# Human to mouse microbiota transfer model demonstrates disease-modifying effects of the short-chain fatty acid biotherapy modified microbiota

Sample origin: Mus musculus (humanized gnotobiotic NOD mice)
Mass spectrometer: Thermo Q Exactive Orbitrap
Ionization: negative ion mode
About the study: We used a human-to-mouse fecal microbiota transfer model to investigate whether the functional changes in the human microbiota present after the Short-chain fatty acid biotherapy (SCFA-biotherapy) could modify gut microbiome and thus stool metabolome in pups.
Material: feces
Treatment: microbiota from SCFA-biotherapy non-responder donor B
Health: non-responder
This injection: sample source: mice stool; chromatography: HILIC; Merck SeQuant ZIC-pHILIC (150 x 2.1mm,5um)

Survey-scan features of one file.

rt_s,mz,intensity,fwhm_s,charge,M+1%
459,269.067,3.1e8,6,1,13
459,239.056,6.4e7,5,1,11
459,258.155,3.6e7,8,2,37
459,251.056,3.3e7,5,1,16
459,438.262,2.4e7,5,1,26
459,452.278,1.4e7,5,1,27
459,391.285,1.4e7,6,1,26
459,424.246,7.1e6,5,-,-
459,253.071,6.6e6,8,-,-
459,378.119,5.9e6,8,-,-
459,413.111,5.8e6,11,1,36
459,151.040,5.0e6,9,-,-
459,334.093,4.7e6,6,-,-
459,355.103,3.8e6,9,-,-
459,394.115,3.4e6,7,-,-
459,407.280,1.2e8,9,1,23
459,282.138,9.1e7,5,2,31
459,101.061,7.1e7,6,1,5
459,121.041,5.5e7,5,1,6
459,264.088,5.4e7,7,1,14
459,125.036,4.6e7,5,1,7
459,303.123,2.6e7,6,-,-
459,158.082,2.1e7,5,-,-
459,395.098,1.8e7,7,1,18
459,637.308,1.6e7,9,1,27
459,241.083,1.5e7,5,-,-
459,290.136,1.5e7,12,2,34
459,250.157,1.5e7,9,-,-
459,423.275,1.4e7,6,1,28
459,343.213,1.3e7,4,1,27
459,257.067,1.3e7,9,-,-
459,135.045,1.2e7,6,-,-
459,196.094,1.1e7,10,-,-
459,307.071,1.0e7,7,1,33
459,311.104,1.0e7,7,-,-
459,294.098,9.7e6,8,-,-
459,231.135,9.4e6,11,-,-
459,375.178,9.2e6,7,1,20
459,310.093,8.4e6,6,-,-
459,423.177,8.2e6,6,-,-
459,293.150,7.9e6,5,-,-
459,565.283,7.4e6,5,1,34
459,252.088,7.4e6,8,-,-
459,256.065,7.3e6,4,-,-
459,231.051,7.1e6,9,-,-
459,325.093,6.9e6,8,-,-
459,331.121,6.8e6,13,-,-
459,268.082,6.7e6,6,-,-
459,325.141,6.5e6,7,-,-
459,270.097,6.5e6,8,-,-
459,345.228,6.4e6,7,-,-
459,125.024,6.4e6,8,-,-
459,181.050,6.4e6,9,-,-
459,380.134,6.4e6,5,-,-
459,324.108,6.2e6,6,-,-
459,441.147,6.1e6,5,-,-
459,242.609,6.1e6,8,-,-
459,301.120,5.9e6,5,-,-
459,229.155,5.7e6,4,-,-
459,223.061,5.7e6,8,-,-
459,224.093,5.5e6,6,-,-
459,156.067,5.5e6,15,-,-
459,359.207,5.4e6,6,-,-
459,224.104,5.4e6,5,2,42
459,180.067,5.3e6,5,-,-
459,304.133,5.2e6,6,-,-
459,233.104,5.2e6,5,-,-
459,341.087,5.2e6,11,-,-
459,238.108,5.1e6,10,-,-
459,295.129,5.1e6,7,-,-
459,113.024,5.1e6,6,-,-
459,466.292,4.9e6,5,-,-
459,389.192,4.9e6,8,-,-
459,491.285,4.8e6,5,-,-
459,300.193,4.7e6,4,-,-
459,312.107,4.6e6,5,-,-
459,254.103,4.6e6,6,-,-
459,286.176,4.5e6,5,-,-
459,405.265,4.5e6,8,-,-
459,295.082,4.4e6,10,-,-
459,198.077,4.4e6,6,-,-
459,458.275,4.3e6,5,-,-
459,139.040,4.1e6,7,-,-
459,186.077,4.0e6,10,-,-
459,653.338,4.0e6,7,-,-
459,353.087,4.0e6,9,-,-
459,291.646,3.8e6,10,-,-
459,234.109,3.7e6,10,-,-
459,124.040,3.7e6,10,-,-
459,432.242,3.7e6,4,-,-
459,209.045,3.7e6,7,-,-
459,152.083,3.6e6,3,-,-
459,350.088,3.6e6,19,-,-
459,308.113,3.6e6,7,-,-
459,273.171,3.6e6,9,-,-
459,350.123,3.5e6,6,-,-
459,329.233,3.5e6,6,-,-
459,140.072,3.4e6,5,-,-
459,396.129,3.4e6,7,-,-
459,225.077,3.4e6,8,-,-
459,421.259,3.4e6,9,-,-
459,244.083,3.4e6,9,-,-
459,222.077,3.4e6,6,-,-
459,354.119,3.3e6,9,-,-
460,243.115,1.3e8,11,2,31
460,227.129,4.1e7,8,1,13
460,271.083,3.9e7,9,1,9
460,201.124,3.4e7,7,1,12
460,121.029,2.8e7,7,1,7
460,267.051,2.6e7,9,1,13
460,117.056,2.0e7,7,-,-
460,149.028,1.8e7,7,-,-
460,287.186,1.5e7,7,1,16
460,285.170,1.3e7,7,-,-
460,227.056,1.1e7,9,-,-
460,256.119,9.5e6,8,-,-
460,517.317,9.5e6,8,1,39
460,347.136,8.9e6,7,1,18
460,199.061,7.5e6,10,-,-
460,190.054,7.5e6,7,-,-
460,226.072,7.2e6,9,-,-
460,241.072,6.9e6,10,-,-
460,195.066,6.8e6,8,-,-
460,361.223,6.7e6,7,-,-
460,217.072,6.5e6,9,-,-
460,210.077,6.2e6,6,-,-
460,91.055,5.7e6,6,-,-
460,143.035,5.1e6,8,-,-
460,166.051,4.6e6,7,-,-
460,194.078,4.5e6,8,-,-
460,313.093,4.4e6,7,-,-
460,273.134,4.4e6,7,-,-
460,210.126,4.4e6,11,-,-
460,186.023,4.4e6,8,-,-
460,215.048,4.0e6,5,-,-
460,485.221,3.8e6,8,-,-
460,305.088,3.7e6,9,-,-
460,235.108,3.6e6,5,-,-
460,115.040,3.4e6,8,-,-
460,393.194,3.3e6,10,-,-
461,287.077,1.6e7,10,-,-
461,245.067,8.8e6,9,-,-
461,343.104,8.3e6,8,-,-
461,273.062,7.5e6,9,-,-
461,187.061,6.9e6,8,-,-
461,161.082,3.9e6,9,-,-
461,172.111,3.3e6,7,-,-
462,87.045,6.7e7,10,1,6
462,215.057,1.2e7,10,-,-
462,172.061,8.3e6,9,-,-
462,189.040,8.3e6,8,-,-
462,184.061,7.6e6,10,-,-
462,198.041,6.3e6,8,-,-
462,211.061,4.0e6,10,-,-
462,169.050,3.4e6,13,-,-
462,176.039,3.3e6,7,-,-
463,196.061,3.3e7,11,1,12
463,487.236,3.3e7,13,1,26
463,185.045,1.4e7,11,-,-
463,269.046,4.8e6,31,-,-
463,233.067,3.9e6,12,-,-
463,212.056,3.2e6,21,-,-
464,114.056,5.7e6,10,-,-
464,220.073,4.4e6,11,-,-
465,197.045,8.1e6,14,-,-
465,193.050,6.9e6,13,-,-
465,253.131,3.7e6,9,-,-
468,203.056,1.5e7,21,1,9
470,205.071,4.0e6,18,-,-
473,173.045,7.6e6,17,-,-
473,431.119,4.2e6,19,1,24
474,165.056,1.2e8,11,1,9
474,121.066,5.8e6,11,1,7
478,122.025,3.8e7,14,1,7
478,228.088,4.6e6,31,-,-
479,301.056,5.2e6,15,1,15
483,222.044,3.5e6,19,-,-
484,146.061,1.2e7,14,-,-
484,217.072,4.9e6,18,1,12
485,190.051,2.0e8,14,1,12
485,209.012,6.6e6,53,-,-
486,184.109,5.7e6,12,1,8
487,229.072,2.1e7,19,1,11
490,284.125,7.4e6,28,1,15
490,311.125,3.4e6,17,1,17
491,264.088,1.1e7,15,1,20
493,224.056,7.1e6,24,-,-
495,225.088,1.0e7,46,-,-
495,217.119,6.6e6,40,-,-
501,161.045,1.1e8,17,1,7
501,204.067,9.8e6,14,-,-
503,165.056,2.0e7,15,1,8
505,216.088,5.9e6,38,1,12
509,283.064,4.8e6,20,2,29
509,286.093,4.1e6,18,1,15
509,159.030,3.8e6,16,1,7
510,184.061,7.1e6,20,1,10
510,259.082,5.3e6,34,1,12
510,124.040,5.0e6,20,1,8
510,385.114,3.4e6,21,1,21
513,182.046,4.3e6,16,1,9
514,236.056,1.1e7,15,-,-
514,171.030,6.2e6,15,1,7
515,231.051,1.7e7,16,1,10
515,326.124,4.6e6,22,1,16
515,347.113,4.2e6,16,1,21
516,373.177,8.1e6,19,1,22
516,187.109,4.8e6,55,-,-
518,111.020,3.4e6,12,-,-
519,257.067,4.4e6,25,1,14
520,188.035,1.7e7,16,1,15
520,199.061,1.6e7,21,1,9
520,164.986,1.5e7,12,1,4
520,179.038,8.3e6,17,1,6
520,237.061,6.4e6,19,-,-
520,218.103,5.6e6,44,-,-
520,144.045,4.9e6,15,-,-
520,267.123,3.4e6,64,-,-
521,234.044,2.1e7,13,1,9
529,206.046,4.2e6,15,1,14
530,87.009,4.8e6,22,-,-
532,181.050,8.9e6,14,1,10
532,220.101,6.7e6,15,1,11
532,153.019,6.5e6,15,1,9
533,163.061,1.5e7,22,1,8
533,221.067,7.1e6,25,-,-
534,161.045,8.4e7,19,1,7
536,165.056,1.7e7,15,1,9
536,205.072,3.3e6,34,-,-
537,225.007,1.5e8,32,1,7
543,287.150,3.6e6,97,-,-
544,115.040,5.0e6,17,-,-
546,177.040,3.9e8,15,1,7
546,228.033,1.6e7,18,1,13
546,117.019,8.3e6,16,1,6
547,206.997,3.3e7,14,1,7
548,262.083,4.7e6,18,1,13
549,298.069,8.9e6,96,2,31
553,169.062,6.2e6,19,1,9
554,268.059,3.3e6,15,2,35
555,269.067,7.6e6,31,1,15
556,345.098,1.1e7,18,1,21
556,537.124,3.3e6,16,1,29
557,172.045,6.7e6,19,2,21
559,251.078,1.3e7,15,1,10
560,597.146,1.0e7,43,-,-
560,292.140,8.0e6,29,1,14
560,165.067,5.8e6,26,-,-
560,199.061,4.2e6,22,1,11
564,243.124,5.0e6,50,-,-
566,276.074,3.3e6,16,-,-
567,307.082,4.8e6,16,1,19
569,289.093,5.0e6,23,-,-
573,181.051,2.8e7,16,1,10
573,222.992,7.7e6,15,1,8
573,188.093,6.7e6,31,1,9
575,231.051,3.6e6,20,1,11
576,185.045,1.2e7,20,1,10
580,254.067,1.1e7,19,1,13
580,204.088,5.0e6,19,-,-
581,229.072,3.6e6,43,1,10
586,172.061,8.4e6,36,1,9
586,269.126,8.7e6,47,1,14
586,215.056,7.7e6,28,-,-
587,89.024,3.5e6,7,-,-
588,567.135,6.1e6,33,-,-
590,451.066,4.0e6,12,1,17
592,361.114,1.0e7,21,1,18
592,243.062,5.7e6,14,1,11
593,111.020,1.5e7,14,1,5
595,164.072,6.2e7,14,1,10
599,89.024,6.6e6,21,-,-
600,253.119,1.7e7,16,1,15
601,100.985,3.5e6,78,-,-
604,206.997,1.9e8,15,1,7
607,194.997,2.3e7,20,1,6
607,251.077,4.0e6,25,-,-
610,332.077,4.6e6,16,1,18
611,135.031,1.2e7,13,1,5
611,89.024,3.8e6,8,-,-
613,226.083,4.3e6,14,-,-
615,287.077,9.3e6,25,1,14
617,151.040,6.4e6,15,1,13
617,235.082,3.4e6,54,-,-
618,249.061,3.8e6,17,-,-
618,202.041,3.3e6,26,-,-
618,91.040,3.3e6,5,-,-
619,259.082,4.9e6,29,-,-
620,172.007,7.1e6,13,1,8
620,272.077,3.7e6,46,-,-
621,239.067,5.5e6,15,1,11
624,214.072,3.9e6,21,-,-
626,225.007,1.2e8,32,1,7
626,270.098,7.1e6,22,1,11
626,91.040,8.7e6,12,-,-
626,202.056,3.9e6,20,-,-
629,128.035,5.5e6,25,-,-
633,211.028,5.8e7,30,1,7
633,130.087,5.5e7,15,1,7
633,91.040,7.8e6,5,-,-
633,278.124,5.6e6,18,1,15
633,361.114,4.1e6,17,1,19
633,133.050,3.9e6,23,1,12
634,202.072,6.5e8,26,1,9
634,405.151,4.4e7,22,1,21
634,137.104,5.1e6,15,-,-
634,252.099,4.5e6,15,1,16
634,183.030,4.2e6,16,-,-
634,184.061,3.6e6,19,1,13
635,323.098,1.5e7,18,1,15
635,224.054,9.6e6,27,1,10
636,202.037,3.3e6,10,-,-
636,120.050,4.4e6,32,-,-
637,204.051,4.7e6,15,-,-
638,181.087,4.9e6,35,1,12
639,241.108,3.4e7,40,1,14
640,409.125,1.7e7,11,1,22
640,277.093,8.0e6,65,1,13
643,150.079,1.5e7,14,2,17
643,331.118,3.5e6,16,1,17
644,301.165,6.1e7,15,1,17
644,180.981,4.9e6,14,-,-
645,100.985,4.1e6,45,-,-
645,508.218,3.8e6,10,1,29
646,161.045,7.6e6,26,-,-
647,155.010,5.6e6,14,1,8
648,206.046,6.3e8,14,1,11
648,139.040,4.7e6,19,-,-
649,227.023,2.8e8,23,1,10
649,162.056,2.4e7,15,-,-
649,163.061,1.5e7,22,1,8
649,160.040,3.6e6,14,-,-
650,413.098,9.7e6,11,1,26
651,269.066,9.1e6,18,-,-
651,245.049,7.5e6,15,-,-
651,206.030,3.6e6,17,-,-
652,267.073,6.2e7,15,1,11
652,152.031,2.1e7,15,2,16
653,135.031,1.1e7,15,1,7
654,305.070,2.9e7,16,1,14
654,191.002,1.2e7,15,-,-
654,266.089,8.9e6,15,-,-
655,537.124,3.3e6,41,-,-
657,226.036,1.1e7,16,-,-
657,217.108,8.9e6,13,1,14
661,286.093,7.0e6,28,1,13
661,231.051,4.1e6,19,1,11
665,214.072,3.5e6,25,-,-
665,203.056,6.7e6,17,-,-
667,159.077,1.5e7,16,1,7
667,206.082,3.8e6,15,-,-
670,119.035,4.0e6,20,-,-
671,229.072,1.0e7,19,1,9
672,287.125,8.9e6,18,1,14
672,177.040,7.2e6,18,1,7
672,149.072,5.9e6,17,1,9
672,116.072,4.3e6,15,1,7
673,222.063,3.6e7,15,1,8
674,247.119,5.9e6,16,1,13
674,287.077,5.6e6,37,1,13
675,187.098,4.7e6,14,1,12
676,202.018,5.1e6,14,1,8
677,158.046,2.6e7,19,1,7
677,319.082,3.5e6,17,1,12
679,179.056,1.5e7,26,1,6
679,289.093,7.4e6,18,-,-
682,148.044,7.1e6,15,-,-
686,239.092,3.9e6,36,1,13
690,217.072,1.8e7,17,1,10
690,221.067,5.3e6,27,-,-
691,193.072,4.9e6,31,1,9
694,173.057,5.2e6,18,1,7
695,203.083,6.4e6,18,-,-
697,253.035,7.4e6,15,1,12
699,266.089,4.1e6,19,-,-
701,215.056,1.3e7,17,1,10
701,205.072,5.8e6,32,-,-
702,182.046,8.4e6,19,1,10
705,211.028,6.1e6,15,1,7
710,151.026,4.5e6,15,-,-
711,242.078,3.8e6,16,1,9
712,177.040,7.0e6,22,1,7
716,137.061,5.4e6,17,1,6
718,181.051,4.2e6,16,-,-
719,290.088,5.7e7,23,1,13
719,238.058,4.5e6,16,1,6
720,252.074,4.8e6,17,-,-
720,203.067,4.5e6,26,1,9
730,255.135,8.3e6,16,1,14
731,149.045,6.3e7,18,1,5
732,323.098,6.8e6,114,1,14
733,197.012,2.0e7,14,1,5
733,387.060,1.5e7,55,-,-
735,294.084,1.6e7,23,1,12
738,209.067,2.4e7,21,-,-
738,275.077,5.1e6,21,1,14
741,105.019,1.5e7,16,1,4
741,215.056,6.8e6,19,1,10
742,116.072,2.0e7,16,1,7
742,179.056,1.4e7,37,1,7
